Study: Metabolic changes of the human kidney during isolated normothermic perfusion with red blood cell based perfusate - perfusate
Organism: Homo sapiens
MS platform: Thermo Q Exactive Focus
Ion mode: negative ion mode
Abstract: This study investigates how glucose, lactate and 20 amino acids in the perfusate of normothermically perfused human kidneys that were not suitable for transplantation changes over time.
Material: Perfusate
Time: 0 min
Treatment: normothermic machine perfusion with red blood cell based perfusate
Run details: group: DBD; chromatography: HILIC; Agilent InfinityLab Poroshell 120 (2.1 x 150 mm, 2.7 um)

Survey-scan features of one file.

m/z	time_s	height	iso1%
481.987	732	7.3e4	-
136.991	732	4.9e4	-
239.016	732	4.1e4	-
248.889	732	4.1e4	-
446.027	732	2.9e4	-
192.957	733	2.5e5	-
101.024	733	1.1e5	-
640.751	733	9.1e4	-
156.894	733	8.7e4	-
344.818	733	7.0e4	-
250.145	733	5.6e4	-
290.934	733	5.0e4	-
159.893	733	4.6e4	-
350.745	733	4.3e4	-
125.900	733	4.3e4	-
372.890	733	3.4e4	-
399.837	733	3.4e4	-
384.055	733	1.9e5	-
274.931	733	1.9e5	-
389.880	733	1.5e5	-
258.918	733	7.8e4	-
410.845	733	5.8e4	-
352.943	733	4.1e4	-
90.028	733	4.0e4	-
562.765	733	3.4e4	-
234.894	733	3.9e4	-
427.835	733	3.4e4	-
194.409	734	9.9e4	-
139.975	734	1.2e5	-
346.856	734	1.0e5	-
351.094	734	4.4e4	-
139.000	734	4.2e4	-
348.000	734	3.6e4	-
123.022	735	1.0e5	-
560.776	735	4.2e4	-
310.934	735	4.0e4	-
160.968	735	4.5e4	-
228.004	735	3.9e4	-
113.024	735	3.0e4	-
212.957	735	1.3e5	-
386.034	735	6.9e4	-
172.958	735	6.9e4	-
236.971	735	4.3e4	-
171.006	735	4.0e4	-
213.916	736	2.1e5	-
408.866	736	1.3e5	-
312.868	736	1.1e5	-
348.844	736	7.2e4	-
446.073	736	7.0e4	-
466.786	736	6.1e4	-
294.903	736	5.2e4	-
176.655	736	4.5e4	-
311.352	736	4.3e4	-
169.086	736	4.0e4	-
236.861	736	3.5e4	-
270.935	736	3.2e4	-
344.319	736	1.4e5	-
273.937	736	1.2e5	-
445.079	736	9.0e4	-
182.093	736	7.7e4	-
296.873	736	5.5e4	-
212.995	736	3.9e4	-
385.057	736	3.9e4	-
386.052	736	3.7e4	-
797.890	736	3.5e4	-
116.959	736	7.6e4	-
264.960	736	4.8e4	-
597.973	736	4.6e4	-
406.876	736	3.8e4	-
131.071	736	3.1e4	-
187.107	737	8.0e4	-
151.051	737	3.7e4	-
575.831	737	3.0e4	-
134.894	737	4.8e4	-
176.655	737	4.7e4	-
75.009	737	3.1e4	-
76.979	737	6.9e4	-
199.957	737	4.1e4	-
160.968	738	5.6e4	-
76.970	738	4.7e4	-
151.040	738	3.8e4	-
115.007	738	2.5e5	-
98.972	738	3.0e4	-
624.777	738	6.5e4	-
144.975	739	5.5e4	-
125.900	739	4.4e4	-
134.865	739	4.1e4	-
762.782	739	3.8e4	-
159.893	739	3.1e4	-
115.007	739	2.7e5	-
174.899	739	1.1e5	-
394.872	739	5.4e4	-
130.060	739	4.3e4	-
662.731	739	3.7e4	-
399.838	739	2.9e4	-
220.887	739	5.7e4	-
450.812	739	5.1e4	-
270.061	739	3.2e4	-
86.975	739	3.1e4	-
586.822	740	2.2e5	-
334.850	740	5.3e4	-
85.999	740	3.8e4	-
156.894	740	7.4e4	-
154.966	740	4.6e4	-
605.955	740	3.8e4	-
234.894	740	2.1e5	-
289.075	740	1.2e5	-
330.882	740	1.2e5	-
252.905	740	1.1e5	-
174.012	740	6.8e4	-
646.758	740	6.7e4	-
187.107	741	8.4e4	-
659.986	741	6.0e4	-
180.951	741	4.8e4	-
521.980	741	4.7e4	-
140.971	741	2.6e5	-
392.892	741	2.2e5	-
205.035	741	1.4e5	-
608.803	741	1.3e5	-
280.900	741	9.8e4	-
168.050	741	8.4e4	-
149.009	741	8.1e4	-
236.918	741	6.6e4	-
190.035	741	6.2e4	-
434.839	741	5.7e4	-
470.795	741	4.4e4	-
139.080	741	3.6e4	-
290.861	741	3.4e4	-
177.040	741	1.8e5	-
332.871	741	1.7e5	-
296.894	741	1.2e5	-
412.856	741	1.2e5	-
157.050	741	1.0e5	-
158.046	741	7.1e4	-
528.827	741	4.1e4	-
161.045	742	2.4e5	-
162.041	742	1.3e5	-
163.024	742	1.2e5	-
530.817	742	1.1e5	-
115.003	742	9.6e4	-
195.051	742	9.5e4	-
630.785	742	9.0e4	-
85.029	742	8.3e4	-
247.990	742	8.0e4	-
173.071	742	5.2e4	-
293.925	742	3.9e4	-
111.020	742	3.4e4	-
373.906	742	1.1e5	-
189.077	742	6.9e4	-
132.030	742	6.8e4	-
191.055	742	6.2e4	-
274.887	742	2.0e5	-
336.970	742	1.4e5	-
103.003	742	9.8e4	-
272.063	742	5.2e4	-
204.913	743	1.2e5	-
134.973	743	8.6e4	-
274.960	743	7.1e4	-
184.994	743	7.0e4	-
454.822	743	5.9e4	-
138.935	743	5.6e4	-
668.739	743	4.7e4	-
122.033	743	3.3e4	-
570.848	743	2.5e5	-
424.853	743	9.2e4	-
229.119	743	7.7e4	-
474.895	743	7.3e4	-
314.889	743	6.0e4	-
180.952	743	5.8e4	-
340.858	743	5.4e4	-
378.897	743	1.4e5	-
374.906	743	1.3e5	-
318.876	743	1.3e5	-
240.992	743	1.2e5	-
466.058	743	9.3e4	-
414.874	743	8.0e4	-
140.980	743	5.9e4	-
418.973	743	5.6e4	-
232.915	743	5.4e4	-
318.895	743	4.9e4	-
428.822	743	4.3e4	-
603.982	743	4.2e4	-
265.147	743	3.8e4	-
178.934	743	3.4e4	-
117.019	744	9.9e4	-
376.963	744	8.6e4	-
228.004	744	6.4e4	-
582.001	744	5.9e4	-
241.217	744	5.5e4	-
496.877	744	5.3e4	-
250.145	744	5.2e4	-
147.049	744	3.1e4	-
141.052	744	1.0e5	-
536.824	744	9.3e4	-
322.994	744	8.2e4	-
162.939	744	5.9e4	-
377.922	744	5.7e4	-
354.891	744	4.7e4	-
652.766	744	1.2e5	-
140.981	744	1.2e5	-
